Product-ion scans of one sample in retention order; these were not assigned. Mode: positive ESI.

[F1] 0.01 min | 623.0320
above 25% of base peak: 353.953 373.969 414.971 455.988 477.987 540.006 541.009 623.034 | 5-25%: 127.008 245.958 329.965 331.954 332.949 351.958 391.970 393.967 395.964 413.971 415.976 457.981 475.987 478.988 516.096 519.995 558.009 559.014

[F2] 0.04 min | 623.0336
above 25% of base peak: 415.972 477.995 540.002 558.023 623.031 | 5-25%: 176.067 204.976 243.945 256.290 265.945 269.937 274.934 351.963 393.969 395.974 455.987 476.006 541.005 559.029 602.028

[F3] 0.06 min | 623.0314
above 25% of base peak: 393.968 477.991 540.004 558.018 623.034 | 5-25%: 125.991 274.932 285.942 287.949 329.949 349.968 351.000 395.042 395.965 413.973 414.964 415.973 427.787 455.993 457.977 475.996 478.061 541.003 542.033 560.019

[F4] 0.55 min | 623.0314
above 25% of base peak: 455.986 477.988 540.006 558.017 623.035 | 5-25%: 105.986 186.971 206.967 247.938 291.933 309.954 311.943 331.951 332.945 351.955 352.961 353.952 393.959 476.003 508.380 540.997

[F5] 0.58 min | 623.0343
above 25% of base peak: 393.966 413.978 477.987 540.007 558.011 623.033 | 5-25%: 185.041 274.936 331.962 373.970 391.965 411.990 415.968 456.004 463.812 480.815 496.002 538.001 541.001 542.008

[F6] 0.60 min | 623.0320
above 25% of base peak: 540.007 558.014 623.030 | 5-25%: 148.808 267.939 289.944 310.933 311.009 333.947 349.960 352.941 373.960 413.977 415.971 416.953 440.173 455.988 457.991 475.994 477.018 477.986 478.070 478.973 479.987 495.996 540.093 541.021 542.000

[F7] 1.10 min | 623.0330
above 25% of base peak: 291.938 331.954 351.956 415.971 477.989 540.003 541.006 558.013 623.030 | 5-25%: 115.041 168.014 227.938 245.936 245.986 269.073 270.987 289.929 332.994 352.953 393.965 417.018 455.992 457.979 479.016 544.887 586.514 605.401 606.918

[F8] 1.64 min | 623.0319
above 25% of base peak: 331.953 393.967 477.983 540.004 558.022 623.032 | 5-25%: 104.037 127.998 167.064 168.021 208.963 244.890 266.003 290.928 353.950 373.964 389.679 413.983 415.967 424.054 446.018 455.992 457.999 475.992 488.785 541.015 559.014 619.247

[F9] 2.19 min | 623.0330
above 25% of base peak: 477.994 540.008 623.029 | 5-25%: 123.999 125.991 158.969 167.939 189.965 204.971 246.994 248.979 255.879 265.951 331.957 333.941 391.978 393.968 395.979 413.983 416.961 455.980 493.996 496.008 541.002 541.190 548.806 558.014 559.017

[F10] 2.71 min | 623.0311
above 25% of base peak: 331.953 475.995 477.991 540.008 558.006 623.031 | 5-25%: 74.906 115.035 123.063 190.983 245.992 248.007 288.928 291.943 357.760 386.909 393.978 395.972 414.966 415.968 433.980 444.939 455.987 457.989 551.799 558.999 560.010 610.831

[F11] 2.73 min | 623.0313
above 25% of base peak: 289.943 415.975 477.988 540.006 558.014 623.031 | 5-25%: 169.960 204.971 245.949 246.916 268.919 291.913 299.900 310.930 349.960 351.952 352.938 353.958 372.942 388.883 393.974 394.011 395.980 411.987 475.999 476.357 559.025 620.078

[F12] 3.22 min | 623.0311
above 25% of base peak: 191.959 332.961 455.988 457.978 477.991 540.005 623.031 | 5-25%: 182.962 188.009 229.922 289.957 290.007 333.962 351.954 352.030 355.946 362.850 372.965 373.899 389.887 393.969 413.961 415.972 476.000 540.095 540.143 541.077 558.015

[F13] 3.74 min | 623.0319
above 25% of base peak: 125.992 413.969 540.006 558.024 623.035 | 5-25%: 116.037 162.933 192.966 194.984 247.929 251.904 268.934 271.927 287.948 289.938 290.925 331.953 333.967 378.816 394.983 411.974 433.927 455.985 477.989 492.762 494.077 519.997 541.024

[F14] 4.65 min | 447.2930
above 25% of base peak: 447.290 | 5-25%: 118.982 166.982 186.906 189.021 232.969 242.937 245.101 249.936 250.801 264.941 268.815 276.909 283.049 306.313 328.220 334.040 443.277 444.378 | below 5%: 120.985 305.819 395.235 441.675

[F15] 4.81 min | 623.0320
above 25% of base peak: 455.991 475.996 477.985 540.008 558.019 623.033 | 5-25%: 125.992 131.002 151.009 188.006 248.995 266.932 287.943 289.958 290.010 291.939 331.956 351.960 352.946 393.188 393.976 413.976 414.506 415.976 416.942 479.035 558.085 580.844

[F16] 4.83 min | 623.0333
above 25% of base peak: 415.979 477.990 540.006 558.019 623.038 | 5-25%: 105.990 125.992 174.881 248.813 292.909 310.842 331.953 334.942 352.949 368.724 385.660 395.989 428.840 447.283 456.007 457.238 457.979 463.512 475.998 495.993 541.022 542.015 621.495

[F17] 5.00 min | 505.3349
above 25% of base peak: 505.333 | 5-25%: 100.952 123.080 136.081 159.112 188.961 191.030 212.044 231.113 251.135 256.863 270.840 281.006 302.941 388.840 431.879 447.295 456.444 499.252

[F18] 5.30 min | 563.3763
above 25% of base peak: 563.382 | 5-25%: 131.000 150.955 156.885 176.920 205.051 239.000 259.002 269.043 284.881 289.101 308.771 325.162 350.831 355.017 357.911 385.020 395.046 408.919 408.951 428.005 439.018 533.101 561.320 | below 5%: 321.934

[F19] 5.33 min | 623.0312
above 25% of base peak: 393.969 455.985 477.989 540.006 558.012 623.035 | 5-25%: 116.923 123.010 219.772 221.106 246.916 252.938 274.936 287.947 323.012 329.955 331.949 337.095 371.014 376.984 415.978 418.908 478.995 479.095 515.027 520.101 540.079 559.017

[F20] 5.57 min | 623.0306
above 25% of base peak: 269.933 331.953 477.988 540.007 558.012 621.417 623.032 | 5-25%: 86.111 125.984 182.978 185.945 243.954 249.038 267.932 270.981 291.936 329.956 331.769 337.661 369.965 393.961 394.963 415.973 420.944 455.985 456.741 475.998 559.023

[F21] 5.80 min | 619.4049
above 25% of base peak: 121.892 158.909 199.097 206.974 231.088 250.244 291.940 293.913 311.957 336.941 351.960 352.926 394.248 396.038 396.980 411.974 413.971 415.984 433.972 452.710 455.986 475.999 477.993 522.492 540.013 541.000 558.016 570.042

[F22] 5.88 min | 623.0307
above 25% of base peak: 393.962 413.970 455.993 477.984 540.002 558.013 623.030 | 5-25%: 115.039 129.050 164.962 182.970 189.935 269.940 285.939 289.987 310.994 323.140 331.948 333.974 350.946 465.882 475.994 478.985 494.036 495.991 544.998 602.094 621.423

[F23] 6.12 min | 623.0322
above 25% of base peak: 315.718 393.965 393.992 413.977 455.988 475.994 477.988 478.988 540.003 558.018 623.029 | 5-25%: 106.989 113.954 207.985 249.189 289.953 303.190 331.973 332.791 333.955 334.941 350.953 351.965 373.961 395.967 423.039 455.289 458.997

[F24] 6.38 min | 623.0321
above 25% of base peak: 289.938 415.968 455.988 477.989 540.009 558.016 623.031 | 5-25%: 182.111 185.020 207.956 261.178 265.945 290.925 309.040 309.131 311.947 312.014 331.955 351.961 353.942 359.043 413.971 475.995 476.991 478.990 495.174 499.447 541.001

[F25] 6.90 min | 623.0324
above 25% of base peak: 477.986 540.004 558.020 623.035 | 5-25%: 115.966 128.007 209.941 226.075 228.987 245.940 269.164 269.937 274.925 288.053 289.942 333.940 334.956 336.946 349.960 351.957 371.970 393.977 399.189 407.232 413.978 434.092 475.986 559.021

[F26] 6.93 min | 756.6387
above 25% of base peak: 184.072 | 5-25%: 86.098 185.084 199.184 227.056 247.075 249.072 303.861 329.084 341.301 348.158 419.257 428.226 429.214 484.854 534.997 561.248 600.508 603.972 617.560 624.575 652.324 689.970 696.638 724.819 740.157 753.472 754.334

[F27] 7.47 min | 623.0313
above 25% of base peak: 331.952 375.954 413.977 475.992 477.988 540.007 558.008 623.028 | 5-25%: 131.962 208.960 269.944 285.348 292.943 294.940 299.842 309.947 327.964 352.964 393.968 394.971 395.963 455.994 456.027 478.070 478.942 531.376 542.014 602.015

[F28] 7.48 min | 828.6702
above 25% of base peak: 86.096 184.074 | 5-25%: 47.903 120.078 123.993 130.984 162.074 185.095 185.791 385.101 416.835 441.241 461.866 493.026 502.339 507.153 508.865 514.977 551.501 575.528 618.629 652.909 661.649 670.792 686.894 688.646 690.654 698.966

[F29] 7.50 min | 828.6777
above 25% of base peak: 184.073 | 5-25%: 95.086 111.080 184.107 185.077 258.820 266.269 282.270 308.293 402.138 454.276 511.150 563.248 582.804 595.033 595.688 622.983 624.030 632.645 643.574 647.547 648.620 686.884 689.633 691.712 747.000 754.598 766.565

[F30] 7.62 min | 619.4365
above 25% of base peak: 290.929 331.950 477.990 540.010 558.021 619.438 | 5-25%: 137.131 191.002 232.923 245.930 267.949 270.882 274.951 288.921 289.948 364.078 371.960 391.994 393.971 394.994 395.968 398.264 413.968 438.019 455.991 539.312 562.403 602.025

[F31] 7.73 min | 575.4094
above 25% of base peak: 575.410 | 5-25%: 147.048 167.070 195.115 252.981 262.990 269.125 287.076 315.122 332.914 351.807 360.231 377.212 423.158 455.344 531.101 567.596

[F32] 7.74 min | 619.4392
above 25% of base peak: 95.084 264.275 268.929 289.946 291.938 395.967 401.233 413.984 415.975 477.997 540.007 558.018 619.437 | 5-25%: 274.331 277.157 283.279 305.955 308.938 314.945 328.238 335.196 404.813 453.751 455.980 478.073 499.296 505.802 536.912

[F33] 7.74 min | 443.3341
above 25% of base peak: 443.334 | 5-25%: 80.946 184.069 202.127 213.235 220.143 274.829 307.176 327.190 365.266 399.249 427.055 440.014

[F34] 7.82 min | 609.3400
above 25% of base peak: 609.341 | 5-25%: 162.084 162.948 185.085 209.185 264.944 270.036 338.805 357.148 371.160 374.922 433.699 435.270 468.378 490.298 509.242 515.406 580.096 595.009 597.484 598.534 | below 5%: 541.015 605.254

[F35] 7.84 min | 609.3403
above 25% of base peak: 609.342 | 5-25%: 109.107 126.103 167.060 204.113 207.103 263.168 298.938 331.155 368.892 380.994 417.209 476.072 497.163 552.127 557.507 561.433 587.189 | below 5%: 203.038 344.213 394.944 396.225 484.226 553.328 562.244 604.067

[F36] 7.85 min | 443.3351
above 25% of base peak: 443.332 | 5-25%: 113.130 117.091 151.011 166.062 174.996 176.036 189.987 254.993 264.265 294.101 297.115 307.808 320.349 331.220 385.098 416.207 440.027 | below 5%: 257.153

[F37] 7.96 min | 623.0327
above 25% of base peak: 107.954 127.989 167.941 242.943 264.270 291.909 309.952 352.941 353.946 382.997 454.538 455.977 456.982 475.983 477.987 519.896 540.002 558.020 616.701 617.289 620.357 621.459 623.026 | 5-25%: 288.951 289.942 316.941 415.997 457.999

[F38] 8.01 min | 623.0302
above 25% of base peak: 264.266 268.926 274.932 395.977 477.987 540.008 558.015 623.035 | 5-25%: 121.091 202.186 217.060 221.020 224.879 248.975 282.280 291.237 310.996 334.229 393.967 415.973 442.938 457.976 459.323 468.085 505.194 540.128 602.014 606.003

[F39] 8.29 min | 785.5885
above 25% of base peak: 184.073 | 5-25%: 86.096 87.048 98.108 117.090 125.004 164.934 175.135 184.139 185.084 186.078 254.834 291.244 303.266 478.325 494.161 542.940 559.526 603.538 647.597 679.086 691.492 722.478 724.473 725.554 771.002 781.555 782.698

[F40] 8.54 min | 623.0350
above 25% of base peak: 103.011 125.993 187.946 191.960 233.175 252.271 264.307 266.928 273.020 279.911 309.977 329.969 393.976 395.987 413.975 415.980 455.987 456.996 475.999 477.993 481.971 507.852 508.417 540.010 558.014 558.108 620.480 623.038

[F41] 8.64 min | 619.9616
above 25% of base peak: 89.990 140.961 147.111 195.059 208.972 215.000 232.929 245.880 251.255 252.267 264.268 282.277 283.283 339.328 393.965 413.966 415.973 417.006 417.278 446.073 455.986 476.010 477.984 478.033 494.020 540.004 541.013 605.621

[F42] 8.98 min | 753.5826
above 25% of base peak: 184.074 | 5-25%: 86.092 89.063 138.061 185.074 204.079 264.265 265.252 291.173 300.938 336.296 343.251 405.021 459.030 548.532 570.517 578.967 593.526 614.552 655.574 656.559 670.983 694.499 705.139 710.995 736.627 752.072 753.588

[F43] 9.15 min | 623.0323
above 25% of base peak: 264.267 477.987 540.007 623.037 | 5-25%: 99.083 103.992 143.083 223.090 227.929 229.149 253.269 254.098 260.267 285.284 289.144 310.301 331.957 340.351 383.013 394.963 475.996 478.954 520.894 540.984 558.017 573.345 577.393 601.401

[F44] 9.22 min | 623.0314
above 25% of base peak: 264.267 283.269 477.992 540.006 541.004 558.020 621.429 623.032 | 5-25%: 99.083 125.995 211.202 251.176 252.268 263.829 266.277 282.282 284.284 309.952 331.947 354.942 395.968 415.973 455.980 556.985 559.145 565.254 567.345 573.383

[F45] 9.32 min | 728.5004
above 25% of base peak: 184.074 186.126 | 5-25%: 80.953 95.088 155.100 175.135 184.120 187.091 191.186 203.134 233.176 244.167 251.182 279.233 322.883 349.261 371.240 381.292 415.222 487.314 534.626 535.361 568.899 590.507 613.227 627.516 631.568 690.186

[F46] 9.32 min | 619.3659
above 25% of base peak: 51.009 135.115 168.994 227.945 247.257 263.216 264.273 269.268 285.136 290.929 291.937 292.919 335.254 351.952 414.942 417.904 437.761 456.996 457.055 477.991 538.918 540.002 558.017 559.513 573.350 604.597 616.585 619.359

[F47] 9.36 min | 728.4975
above 25% of base peak: 117.090 184.073 728.492 | 5-25%: 87.049 115.077 115.964 116.957 118.091 120.964 124.998 125.026 147.120 155.011 159.142 175.131 176.141 186.124 215.146 233.178 234.183 243.148 244.166 284.817 302.712 379.264 589.529 591.545 725.555

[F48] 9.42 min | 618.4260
above 25% of base peak: 87.041 117.091 118.093 157.117 160.119 175.132 191.929 215.167 242.847 261.172 264.269 279.887 300.803 307.278 313.269 381.312 390.205 461.132 465.291 479.095 514.788 540.073 599.264 605.611 615.307 615.548 616.382 616.673

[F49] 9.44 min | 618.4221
above 25% of base peak: 74.882 87.047 108.084 185.117 199.100 220.170 233.175 242.281 264.271 284.818 290.011 317.122 326.659 351.259 360.231 448.284 451.391 452.317 465.256 499.234 502.945 539.999 557.526 598.466 603.383 615.425 615.573 616.673

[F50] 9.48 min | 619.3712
above 25% of base peak: 95.086 143.107 163.113 175.011 185.028 202.110 246.982 264.268 270.143 282.283 291.217 331.798 358.140 368.949 393.965 433.244 477.985 503.141 515.040 540.002 558.018 573.370 579.900 605.259 616.571 619.367 | 5-25%: 477.000 478.995

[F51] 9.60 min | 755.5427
above 25% of base peak: 184.074 | 5-25%: 117.092 175.139 185.077 186.123 215.145 233.173 244.168 614.561 669.917 | below 5%: 103.074 125.944 157.104 201.124 215.181 253.180 282.821 291.210 291.267 371.266 433.282 487.309 499.526 503.323 559.413 573.473 669.417 697.491

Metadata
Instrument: maXis
Sample: run type: blank
Study: CF Strains ASM Media
Keywords: Cystic Fibrosis, isolates, pathogen
